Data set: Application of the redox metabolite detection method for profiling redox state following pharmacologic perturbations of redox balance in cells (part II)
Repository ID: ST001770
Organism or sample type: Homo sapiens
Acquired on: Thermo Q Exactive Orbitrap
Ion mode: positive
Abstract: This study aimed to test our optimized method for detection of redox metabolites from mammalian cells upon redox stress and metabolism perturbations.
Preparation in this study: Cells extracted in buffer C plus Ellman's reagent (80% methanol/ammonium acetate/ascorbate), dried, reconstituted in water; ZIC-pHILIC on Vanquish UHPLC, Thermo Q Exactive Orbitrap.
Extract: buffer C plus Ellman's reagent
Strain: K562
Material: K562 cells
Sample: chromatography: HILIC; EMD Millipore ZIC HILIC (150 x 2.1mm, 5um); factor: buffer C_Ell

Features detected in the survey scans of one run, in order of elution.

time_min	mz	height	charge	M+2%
9.48	375.053	6.8e5	-	-
9.48	147.083	6.5e5	-	-
9.48	375.040	5.3e5	-	-
9.48	361.056	4.6e5	-	-
9.48	391.193	3.5e5	-	-
9.48	465.015	2.9e5	-	-
9.48	270.054	2.7e5	-	-
9.48	378.083	2.6e5	-	-
9.48	263.087	2.6e5	-	-
9.48	214.986	2.6e5	-	-
9.48	281.061	2.4e5	-	-
9.48	195.122	2.4e5	-	-
9.48	219.047	2.4e5	-	-
9.48	228.111	2.3e5	-	-
9.48	119.089	1.8e5	-	-
9.48	256.012	1.8e5	-	-
9.48	272.171	1.7e5	-	-
9.48	83.270	1.5e5	-	-
9.51	162.076	6.2e5	-	-
9.51	267.097	5.7e5	-	-
9.51	263.073	5.6e5	-	-
9.51	365.105	4.7e5	-	-
9.51	274.103	4.5e5	-	-
9.51	219.097	4.4e5	-	-
9.51	147.168	3.3e5	-	-
9.51	118.079	2.6e5	-	-
9.51	120.044	2.3e5	-	-
9.51	156.083	2.2e5	-	-
9.51	306.075	2.0e5	-	-
9.51	158.154	1.4e5	-	-
9.51	308.096	1.2e5	-	-
9.55	239.139	6.0e5	-	-
9.55	149.023	5.7e5	-	-
9.55	363.187	4.0e5	-	-
9.55	277.199	3.3e5	-	-
9.59	98.984	7.8e5	-	-
9.62	582.209	1.1e6	-	-
9.66	135.101	4.3e5	-	-
9.69	166.062	8.4e5	-	-
9.69	183.734	7.9e5	-	-
9.69	71.073	5.4e5	-	-
9.69	91.784	4.9e5	-	-
9.69	80.973	4.0e5	-	-
9.73	149.057	5.2e5	-	-
9.76	381.103	4.7e5	-	-
9.76	366.954	3.9e5	-	-
9.80	420.331	3.7e5	-	-
9.80	129.138	3.3e5	-	-
9.87	116.070	5.0e5	-	-
9.87	76.459	3.9e5	-	-
9.87	76.457	2.8e5	-	-
9.91	376.026	7.9e5	-	-
9.91	505.037	6.3e5	-	-
9.91	74.024	4.5e5	-	-
9.91	184.042	3.6e5	-	-
9.91	263.054	3.2e5	-	-
9.91	529.046	2.7e5	-	-
9.91	298.096	2.7e5	-	-
9.91	170.058	2.5e5	-	-
9.91	102.128	2.5e5	-	-
9.94	110.071	9.6e5	-	-
9.94	165.088	4.6e5	-	-
9.94	274.068	4.5e5	-	-
9.94	716.155	3.0e5	-	-
9.94	126.266	2.5e5	-	-
9.94	543.017	2.2e5	-	-
9.94	536.165	2.2e5	-	-
9.94	264.047	2.1e5	-	-
9.94	504.766	1.8e5	-	-
9.94	138.102	1.1e5	-	-
9.94	71.571	9.9e4	-	-
9.98	272.999	2.9e5	-	-
9.98	932.095	2.4e5	-	-
9.98	475.095	1.9e5	-	-
9.98	86.060	1.2e5	-	-
10.01	448.047	1.1e6	1	-
10.01	170.092	3.1e5	-	-
10.01	263.049	1.9e5	-	-
10.01	148.080	1.4e5	-	-
10.05	310.112	5.3e5	-	-
10.05	639.071	5.0e5	-	-
10.05	760.583	3.2e5	-	-
10.05	431.072	1.2e5	-	-
10.09	606.144	5.8e5	-	-
10.09	927.139	5.3e5	-	-
10.09	275.052	4.2e5	-	-
10.09	550.105	3.1e5	-	-
10.09	544.121	2.2e5	-	-
10.09	292.102	2.1e5	-	-
10.09	180.086	1.5e5	-	-
10.12	216.014	1.1e6	-	-
10.12	445.060	1.0e6	-	-
10.12	234.024	9.6e5	-	-
10.12	845.148	8.9e5	-	-
10.12	194.032	7.2e5	-	-
10.12	195.017	6.6e5	-	-
10.12	343.112	6.3e5	-	-
10.12	656.096	5.6e5	-	-
10.12	325.101	5.1e5	-	-
10.12	90.055	5.0e5	-	-
10.12	290.020	4.6e5	-	-
10.12	315.058	4.0e5	-	-
10.12	377.097	3.5e5	-	-
10.12	405.067	3.1e5	-	-
10.12	122.995	2.3e5	-	-
10.12	123.979	2.3e5	-	-
10.12	367.077	2.2e5	-	-
10.12	275.038	1.6e5	-	-
10.12	136.048	1.4e5	-	-
10.16	423.130	7.1e5	-	-
10.16	616.044	6.3e5	1	-
10.16	166.071	4.0e5	-	-
10.16	300.083	3.7e5	-	-
10.16	296.063	3.6e5	-	-
10.16	625.114	3.0e5	-	-
10.16	257.042	2.9e5	-	-
10.16	325.042	2.7e5	-	-
10.16	867.129	2.6e5	-	-
10.16	456.148	2.5e5	-	-
10.16	428.179	2.4e5	-	-
10.16	757.087	2.3e5	-	-
10.16	105.104	2.1e5	-	-
10.16	274.092	2.1e5	-	-
10.16	212.125	1.7e5	-	-
10.16	486.088	1.6e5	-	-
10.16	104.135	1.5e5	-	-
10.16	214.099	1.4e5	-	-
10.16	330.008	1.3e5	-	-
10.16	136.021	1.2e5	-	-
10.16	184.117	8.4e4	-	-
10.19	324.058	8.9e5	-	-
10.19	405.009	8.6e5	1	-
10.19	144.065	6.4e5	-	-
10.19	422.035	6.2e5	-	-
10.19	205.082	6.0e5	-	-
10.19	104.103	4.4e5	-	-
10.19	168.065	3.8e5	-	-
10.19	415.122	3.5e5	-	-
10.19	184.044	2.3e5	-	-
10.19	175.082	2.0e5	-	-
10.19	791.152	1.8e5	-	-
10.19	105.113	1.8e5	-	-
10.19	251.000	1.7e5	-	-
10.19	171.138	1.7e5	-	-
10.19	468.077	1.5e5	-	-
10.19	572.066	1.5e5	-	-
10.19	192.032	1.0e5	-	-
10.23	239.031	7.8e5	-	-
10.23	98.984	5.2e5	-	-
10.23	841.104	4.6e5	-	-
10.23	171.005	3.5e5	-	-
10.23	104.111	2.9e5	-	-
10.23	112.050	1.9e5	-	-
10.23	104.111	1.7e5	-	-
10.23	176.066	1.4e5	-	-
10.23	131.053	1.3e5	-	-
10.23	125.090	1.2e5	-	-
10.27	630.070	1.1e6	1	-
10.27	126.055	2.1e5	-	-
10.27	404.022	2.1e5	-	-
10.27	146.980	1.6e5	-	-
10.27	123.044	1.3e5	-	-
10.27	267.118	1.3e5	-	-
10.27	138.102	9.8e4	-	-
10.27	325.112	8.4e4	-	-
10.27	258.662	8.3e4	-	-
10.27	129.066	6.7e4	-	-
10.30	360.149	5.3e5	1	-
10.30	260.052	4.5e5	-	-
10.30	262.038	2.8e5	-	-
10.30	266.108	2.1e5	-	-
10.30	263.054	1.9e5	-	-
10.30	239.148	1.6e5	-	-
10.30	417.090	1.6e5	-	-
10.30	283.122	1.5e5	-	-
10.30	297.034	1.1e5	-	-
10.30	192.987	1.1e5	-	-
10.30	388.181	9.3e4	-	-
10.30	664.115	8.2e4	-	-
10.30	113.107	7.8e4	-	-
10.30	237.996	7.1e4	-	-
10.34	868.136	2.7e5	-	-
10.34	652.052	2.6e5	-	-
10.34	123.040	1.8e5	-	-
10.34	265.099	1.4e5	-	-
10.34	450.018	1.2e5	-	-
10.34	409.183	8.2e4	-	-
10.37	255.064	7.0e5	-	-
10.37	144.982	3.1e5	-	-
10.37	265.096	1.6e5	-	-
10.37	184.007	1.4e5	-	-
10.37	318.129	1.3e5	-	-
10.37	277.046	1.3e5	-	-
10.37	183.078	1.2e5	-	-
10.37	265.124	1.2e5	-	-
10.37	139.098	1.1e5	-	-
10.37	448.363	8.9e4	-	-
10.37	332.330	7.3e4	-	-
10.37	576.409	4.9e4	-	-
10.41	165.088	4.4e5	-	-
